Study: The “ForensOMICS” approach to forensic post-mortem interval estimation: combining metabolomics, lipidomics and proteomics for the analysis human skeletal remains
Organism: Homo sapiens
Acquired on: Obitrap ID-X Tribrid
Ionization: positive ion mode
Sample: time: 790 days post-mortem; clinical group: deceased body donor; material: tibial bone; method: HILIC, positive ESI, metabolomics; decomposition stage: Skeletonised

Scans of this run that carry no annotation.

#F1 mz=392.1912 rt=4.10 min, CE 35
Abundant, above 50% of base peak: m/z 392.1909
Less abundant, 15-50%: m/z 120.0806 151.0963
Low abundance, below 15%: m/z 133.9544 152.9017 156.9305 165.9429 296.3518 333.1531

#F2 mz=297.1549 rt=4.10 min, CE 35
Abundant, above 50% of base peak: m/z 58.0004 195.8494 215.1884 278.9207 285.8457

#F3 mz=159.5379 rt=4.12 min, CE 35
Abundant, above 50% of base peak: m/z 59.0489 101.0595
Less abundant, 15-50%: m/z 113.9807 118.0402 147.8832

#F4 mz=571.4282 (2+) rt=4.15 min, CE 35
Abundant, above 50% of base peak: m/z 133.0853
Less abundant, 15-50%: m/z 173.4566 173.4641 177.1116 221.1378 295.2737 456.1552 484.9770 563.4135 784.4989 810.0830 936.0515
Low abundance, below 15%: m/z 203.6188 313.4639

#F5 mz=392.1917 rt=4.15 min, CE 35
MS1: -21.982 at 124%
Abundant, above 50% of base peak: m/z 392.1906
Less abundant, 15-50%: m/z 120.0803
Low abundance, below 15%: m/z 76.9323 86.0597 151.0963 230.7875 257.1946 271.2704 288.7383

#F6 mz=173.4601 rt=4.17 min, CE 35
Abundant, above 50% of base peak: m/z 70.0648
Less abundant, 15-50%: m/z 71.0279 85.9528 87.0749 92.8812

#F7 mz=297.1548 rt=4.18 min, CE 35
Abundant, above 50% of base peak: m/z 89.9345 95.0854 159.9500 255.9991 259.8878 276.3410 290.0985

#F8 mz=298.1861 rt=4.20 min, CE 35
Abundant, above 50% of base peak: m/z 87.0437 243.7640 275.1843
Less abundant, 15-50%: m/z 61.0796 231.7329

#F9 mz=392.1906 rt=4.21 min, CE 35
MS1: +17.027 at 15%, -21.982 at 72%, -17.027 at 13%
Abundant, above 50% of base peak: m/z 392.1901
Low abundance, below 15%: m/z 71.0851 120.0805 134.8670 188.0455 268.3203 286.7169 376.8061

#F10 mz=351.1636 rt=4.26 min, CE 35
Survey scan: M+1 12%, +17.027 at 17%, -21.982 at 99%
Abundant, above 50% of base peak: m/z 351.1634
Low abundance, below 15%: m/z 61.9229 88.0738 142.9233 144.0099 205.8150 228.1135 239.2816 269.9843

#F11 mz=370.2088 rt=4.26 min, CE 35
Abundant, above 50% of base peak: m/z 70.0649 115.0863 121.0643 165.0903 227.1275
Less abundant, 15-50%: m/z 71.0852 79.0325 85.1009 89.0593 95.9863 283.7906

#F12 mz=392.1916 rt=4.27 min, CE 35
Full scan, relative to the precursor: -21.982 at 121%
Abundant, above 50% of base peak: m/z 392.1907
Low abundance, below 15%: m/z 94.0154 107.0490 113.0196 263.3121 277.7371 305.3481

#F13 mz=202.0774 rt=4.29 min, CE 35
Abundant, above 50% of base peak: m/z 202.0772
Low abundance, below 15%: m/z 62.0351 94.8872 153.0207 192.8938

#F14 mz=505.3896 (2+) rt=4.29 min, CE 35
Abundant, above 50% of base peak: m/z 133.0854 173.4597
Less abundant, 15-50%: m/z 177.1116 221.1379 223.9491 262.3468 362.2217 365.7242 370.5803 410.7343 547.3325 548.3292 852.8582 989.2239

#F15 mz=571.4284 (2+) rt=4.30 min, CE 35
Abundant, above 50% of base peak: m/z 133.0853 173.4638
Less abundant, 15-50%: m/z 173.4542 177.1112 207.5231 451.1335 494.0620 602.7350 789.9895 913.7475 958.0679
Low abundance, below 15%: m/z 128.5470 130.5620 131.0697

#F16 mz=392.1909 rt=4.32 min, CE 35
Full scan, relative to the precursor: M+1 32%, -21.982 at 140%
Abundant, above 50% of base peak: m/z 392.1904
Low abundance, below 15%: m/z 76.9217 148.1527 219.1480 342.8586 346.9034 374.1815

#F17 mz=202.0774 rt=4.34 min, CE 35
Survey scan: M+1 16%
Abundant, above 50% of base peak: m/z 202.0772
Less abundant, 15-50%: m/z 173.4567
Low abundance, below 15%: m/z 52.1148 55.5401 65.4088 65.4923 83.9108 114.2154 173.4657 192.4230

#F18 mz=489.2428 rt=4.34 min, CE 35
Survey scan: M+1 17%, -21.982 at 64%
Abundant, above 50% of base peak: m/z 489.2430
Low abundance, below 15%: m/z 74.0202 89.0593 133.0856 177.1115 195.0145 208.1279 316.3129 359.4258 441.9723 444.2218

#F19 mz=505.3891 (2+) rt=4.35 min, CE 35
Abundant, above 50% of base peak: m/z 133.0855 173.4614
Less abundant, 15-50%: m/z 177.1112 362.2224
Low abundance, below 15%: m/z 117.0908 207.9995 221.1371 276.6913 283.6828 286.2296 326.3009 341.3401 383.3092 635.3785

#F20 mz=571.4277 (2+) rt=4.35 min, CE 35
Abundant, above 50% of base peak: m/z 133.0853 173.4621
Less abundant, 15-50%: m/z 173.4525 177.1115 221.1376
Low abundance, below 15%: m/z 250.8916 261.6936 324.1115 339.8418 530.8725 563.4158 858.3665 928.4116 956.3792

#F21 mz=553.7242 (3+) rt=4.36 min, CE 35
Abundant, above 50% of base peak: m/z 147.3358 147.3438 147.3531 147.3617 147.3710 173.4620 184.2560 238.8914 246.2361 355.0706 371.1014 451.0284 694.0320 1652.6578

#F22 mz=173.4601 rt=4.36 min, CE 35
Abundant, above 50% of base peak: m/z 67.9835 70.0648 89.0661 102.9969 104.0753

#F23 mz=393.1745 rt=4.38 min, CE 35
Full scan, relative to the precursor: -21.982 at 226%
Abundant, above 50% of base peak: m/z 322.1365 393.1743
Low abundance, below 15%: m/z 127.0605 156.0642 225.0845 230.9776 264.1697

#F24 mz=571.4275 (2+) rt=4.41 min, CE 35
Abundant, above 50% of base peak: m/z 133.0853 173.4580
Low abundance, below 15%: m/z 134.0889 166.3217 177.1115 201.9549 205.8402 221.1377 365.6026 378.2015 403.4343 547.5598 557.3749 680.4206

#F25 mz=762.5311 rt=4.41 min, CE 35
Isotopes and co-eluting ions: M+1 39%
Abundant, above 50% of base peak: m/z 100.0865
Low abundance, below 15%: m/z 89.0590 91.0928 104.8849 113.9588 126.0104 137.0443 192.9038 195.1467 211.8160 297.2390 335.3749

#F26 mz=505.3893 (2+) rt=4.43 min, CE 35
Abundant, above 50% of base peak: m/z 133.0854 173.4565 177.1115
Less abundant, 15-50%: m/z 173.4658 221.1373 227.8536 273.6604 288.9456 458.5932 928.3718
Low abundance, below 15%: m/z 149.4757 277.5709 333.5010 340.5542

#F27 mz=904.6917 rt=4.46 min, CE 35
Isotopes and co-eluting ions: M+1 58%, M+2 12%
Abundant, above 50% of base peak: m/z 133.0851 148.8570 234.9201 269.0451 341.8028 486.8633 789.7745

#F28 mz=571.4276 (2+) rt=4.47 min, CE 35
Abundant, above 50% of base peak: m/z 133.0854 177.1113
Less abundant, 15-50%: m/z 138.1990 173.4574 173.4646 195.3966 196.0021 204.5725 221.1379 236.7908 290.9842 364.4152 478.9641 563.4181

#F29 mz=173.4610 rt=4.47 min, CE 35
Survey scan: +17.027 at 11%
Abundant, above 50% of base peak: m/z 56.9371 78.8854 106.9042 114.8849 116.0702 160.0587 167.1864

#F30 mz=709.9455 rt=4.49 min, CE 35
Abundant, above 50% of base peak: m/z 89.0600 133.0864
Less abundant, 15-50%: m/z 87.0443 177.1126
Low abundance, below 15%: m/z 148.9713 233.0052 371.4190 396.2840 527.6319 581.6558

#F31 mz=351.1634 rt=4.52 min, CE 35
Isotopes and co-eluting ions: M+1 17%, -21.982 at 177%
Abundant, above 50% of base peak: m/z 351.1637
Less abundant, 15-50%: m/z 173.4604
Low abundance, below 15%: m/z 62.4533 81.4289 87.5671 100.5251 100.6583 128.3427 158.5559 268.7356 293.1218

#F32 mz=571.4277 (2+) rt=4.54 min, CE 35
Abundant, above 50% of base peak: m/z 133.0854 177.1116
Less abundant, 15-50%: m/z 147.3454 147.3550 147.3650 173.4570 182.7742 209.6301 220.6540 221.1378 236.1604 361.0660 435.1026 721.9689

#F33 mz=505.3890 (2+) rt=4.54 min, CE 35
Abundant, above 50% of base peak: m/z 133.0853 173.4596 177.1115
Less abundant, 15-50%: m/z 135.2888 207.9866 221.1372 243.5049 265.7034 362.2222 406.7867 503.3058 581.7972 663.5304 928.9980

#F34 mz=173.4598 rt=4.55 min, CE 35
Abundant, above 50% of base peak: m/z 70.0649 147.3423 147.3520 147.3630 147.3716 173.4577
Less abundant, 15-50%: m/z 50.5645 51.8234 74.9248 78.3846 115.4208 147.3811

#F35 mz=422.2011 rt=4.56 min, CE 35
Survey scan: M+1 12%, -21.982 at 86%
Abundant, above 50% of base peak: m/z 422.2010
Low abundance, below 15%: m/z 70.0448 123.9569 144.9025 230.9886

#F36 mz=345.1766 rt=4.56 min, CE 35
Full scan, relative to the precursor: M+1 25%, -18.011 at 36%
Abundant, above 50% of base peak: m/z 100.0753 185.0917
Less abundant, 15-50%: m/z 85.0342 86.0960 90.0628 101.0707 128.0701 147.0505 164.9429 215.2697 230.8148

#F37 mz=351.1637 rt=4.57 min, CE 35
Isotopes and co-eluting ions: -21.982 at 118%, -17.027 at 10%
Abundant, above 50% of base peak: m/z 351.1635
Low abundance, below 15%: m/z 75.4955 88.0168 147.3404 147.3510 147.3604 147.3704 147.3796 154.8224 173.4614 190.4057

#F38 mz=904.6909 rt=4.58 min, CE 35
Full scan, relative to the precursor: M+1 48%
Abundant, above 50% of base peak: m/z 102.0337 128.8553 133.0852 197.0495 206.0435 297.3154 471.2315 502.5937 888.6707
Less abundant, 15-50%: m/z 114.9472

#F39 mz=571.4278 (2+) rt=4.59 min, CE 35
Abundant, above 50% of base peak: m/z 133.0854 173.4564
Less abundant, 15-50%: m/z 133.9318 134.0887 173.4656 177.1118 210.0009 233.3229 271.5744 320.9636 358.8147 400.1303 436.2477 630.5432

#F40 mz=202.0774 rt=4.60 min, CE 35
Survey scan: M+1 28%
Abundant, above 50% of base peak: m/z 202.0771
Low abundance, below 15%: m/z 88.0014 129.0346 172.9800

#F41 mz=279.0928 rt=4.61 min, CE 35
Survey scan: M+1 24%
Abundant, above 50% of base peak: m/z 92.9280 95.0236 155.8690 207.0219 255.2616

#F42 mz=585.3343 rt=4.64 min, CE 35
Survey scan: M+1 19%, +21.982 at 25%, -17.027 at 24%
Abundant, above 50% of base peak: m/z 284.1598 341.1814 412.2186
Less abundant, 15-50%: m/z 157.0967 511.2876
Low abundance, below 15%: m/z 140.9153 417.1829 484.6529 502.2667

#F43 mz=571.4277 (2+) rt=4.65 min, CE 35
Abundant, above 50% of base peak: m/z 133.0854
Less abundant, 15-50%: m/z 134.0889 147.3463 147.3570 147.3666 173.4570 177.1115 221.1381 222.1396 243.1509 344.0728 418.4069 546.6065 563.4170

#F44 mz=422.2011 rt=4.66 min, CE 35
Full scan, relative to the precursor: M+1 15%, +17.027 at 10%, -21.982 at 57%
Abundant, above 50% of base peak: m/z 422.2004
Low abundance, below 15%: m/z 86.9481 105.1413 129.0033 198.1035 378.1734 403.0601

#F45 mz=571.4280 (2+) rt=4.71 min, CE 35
Abundant, above 50% of base peak: m/z 133.0854
Less abundant, 15-50%: m/z 147.3460 147.3560 147.3657 147.3743 173.4596 177.1118 315.7800 341.3431 514.2266 651.3030 722.4954 794.9595
Low abundance, below 15%: m/z 619.3406

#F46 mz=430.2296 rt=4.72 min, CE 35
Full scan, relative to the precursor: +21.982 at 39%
Abundant, above 50% of base peak: m/z 72.0805 185.0918 213.1228 242.1133
Less abundant, 15-50%: m/z 70.0648 86.0961 228.2154 256.1283

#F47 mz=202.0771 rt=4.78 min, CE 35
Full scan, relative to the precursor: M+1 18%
Abundant, above 50% of base peak: m/z 202.0772
Less abundant, 15-50%: m/z 173.4624
Low abundance, below 15%: m/z 52.7028 54.5609 55.4655 56.3032 59.1407 66.1096 66.3356 102.0909

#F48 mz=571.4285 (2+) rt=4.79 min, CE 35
Abundant, above 50% of base peak: m/z 133.0855
Less abundant, 15-50%: m/z 134.0887 147.3380 147.3570 147.3666 173.4547 173.4624 177.1117 209.4865 221.1378 382.6826 390.5546 492.8824 682.1755

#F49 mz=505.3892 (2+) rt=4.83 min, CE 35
Abundant, above 50% of base peak: m/z 133.0854
Less abundant, 15-50%: m/z 147.3374 147.3474 147.3571 147.3761 173.4625 177.1118 344.1660 348.7501 513.5974 591.3550 740.4608 833.9363 969.5444

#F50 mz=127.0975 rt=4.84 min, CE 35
Abundant, above 50% of base peak: m/z 85.0757
Low abundance, below 15%: m/z 68.0491 86.0598 110.0709

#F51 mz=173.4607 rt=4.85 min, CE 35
Abundant, above 50% of base peak: m/z 57.3787 66.1763 66.9592 70.0647 73.7611 78.0378 80.3611 173.4631

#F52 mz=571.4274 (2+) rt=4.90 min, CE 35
Abundant, above 50% of base peak: m/z 206.0452 389.1025
Less abundant, 15-50%: m/z 133.0854
Low abundance, below 15%: m/z 147.3402 147.3499 147.3589 147.3691 173.4598 177.1116 199.1248 221.1383 507.1529 536.4847 563.4099

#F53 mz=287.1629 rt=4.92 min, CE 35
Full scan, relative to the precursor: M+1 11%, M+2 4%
Abundant, above 50% of base peak: m/z 104.1066
Low abundance, below 15%: m/z 60.0805 173.4622

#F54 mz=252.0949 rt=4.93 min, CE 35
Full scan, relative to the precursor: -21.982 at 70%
Abundant, above 50% of base peak: m/z 252.0948
Less abundant, 15-50%: m/z 173.4588
Low abundance, below 15%: m/z 56.8080 62.6778 63.7689 66.7008 68.8140 83.3326 89.4360 115.2169 155.2975 196.0603 211.6125 234.0850

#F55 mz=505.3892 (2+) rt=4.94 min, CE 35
Abundant, above 50% of base peak: m/z 133.0853
Less abundant, 15-50%: m/z 147.3387 147.3590 147.3686 173.4599 177.1113 199.1249 206.0444 318.1952 362.2235 503.3044 591.3589 679.4127 722.1190

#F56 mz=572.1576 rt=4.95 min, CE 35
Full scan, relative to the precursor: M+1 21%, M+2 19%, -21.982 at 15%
Abundant, above 50% of base peak: m/z 206.0452
Less abundant, 15-50%: m/z 208.0408 389.1023 391.0992
Low abundance, below 15%: m/z 93.0051 105.1286 136.9286 146.9720 207.0487 208.0505 321.7551 372.2676 382.7811 391.1630

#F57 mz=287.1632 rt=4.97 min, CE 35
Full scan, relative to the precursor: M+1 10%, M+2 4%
Abundant, above 50% of base peak: m/z 104.1066
Low abundance, below 15%: m/z 60.0805

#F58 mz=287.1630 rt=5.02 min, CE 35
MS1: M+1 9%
Abundant, above 50% of base peak: m/z 104.1066
Low abundance, below 15%: m/z 60.0805 79.0225 106.9059 114.0544 146.0600 179.9011 271.7795

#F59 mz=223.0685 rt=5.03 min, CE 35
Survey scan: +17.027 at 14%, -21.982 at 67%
Abundant, above 50% of base peak: m/z 73.0283 75.9179 88.0788 149.0232 169.1606 223.0678
Less abundant, 15-50%: m/z 181.8200 187.8447

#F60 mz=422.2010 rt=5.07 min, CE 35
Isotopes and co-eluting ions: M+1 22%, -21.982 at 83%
Abundant, above 50% of base peak: m/z 422.2008
Low abundance, below 15%: m/z 118.0294 263.1807 292.8470 306.1419 338.2659 404.1911
